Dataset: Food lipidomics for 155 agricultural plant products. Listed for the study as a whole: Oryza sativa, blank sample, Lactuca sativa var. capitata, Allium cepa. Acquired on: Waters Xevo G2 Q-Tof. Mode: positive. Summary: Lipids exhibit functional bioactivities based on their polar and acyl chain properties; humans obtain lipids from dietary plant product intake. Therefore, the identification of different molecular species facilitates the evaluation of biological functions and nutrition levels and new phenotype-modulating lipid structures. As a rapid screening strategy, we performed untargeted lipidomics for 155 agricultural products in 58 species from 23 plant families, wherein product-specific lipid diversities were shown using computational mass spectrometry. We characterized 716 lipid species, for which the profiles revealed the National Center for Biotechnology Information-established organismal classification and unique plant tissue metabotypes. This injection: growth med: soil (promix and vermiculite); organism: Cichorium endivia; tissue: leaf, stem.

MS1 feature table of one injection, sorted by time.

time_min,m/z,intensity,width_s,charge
8.07,780.552,7.5e2,3,-
8.07,758.570,7.3e2,2,1
8.07,789.736,6.2e2,2,-
8.07,169.135,5.1e2,41,-
8.07,605.600,4.5e2,3,-
8.07,689.478,3.6e2,2,-
8.07,1130.307,3.4e2,3,-
8.07,779.521,2.9e2,3,-
8.08,688.492,6.8e2,3,-
8.08,893.538,6.4e2,5,-
8.08,716.496,4.4e2,1,-
8.08,963.803,4.0e2,2,-
8.08,782.743,3.6e2,2,-
8.08,862.768,3.3e2,2,-
8.08,1128.317,3.3e2,2,-
8.08,699.658,3.1e2,4,-
8.08,690.500,1.2e3,2,1
8.08,924.783,1.1e3,2,-
8.08,699.636,7.5e2,4,-
8.08,503.485,7.1e2,4,-
8.08,697.481,3.7e2,6,-
8.08,581.438,3.0e2,2,-
8.09,712.498,1.0e3,3,-
8.09,748.727,8.4e2,1,-
8.09,535.430,8.2e2,2,-
8.09,895.540,4.5e2,4,-
8.09,961.794,6.1e2,2,-
8.09,699.629,5.4e2,2,-
8.09,790.756,4.4e2,2,-
8.09,599.504,3.5e2,3,-
8.09,170.119,3.0e2,2,-
8.09,758.579,8.0e2,2,-
8.09,873.619,3.9e2,9,-
8.09,410.390,3.2e2,2,-
8.10,922.788,1.2e3,6,-
8.10,780.653,7.9e2,2,1
8.10,767.643,5.4e2,3,1
8.10,808.728,5.1e2,2,-
8.10,898.795,4.8e2,3,-
8.10,785.572,3.7e2,3,-
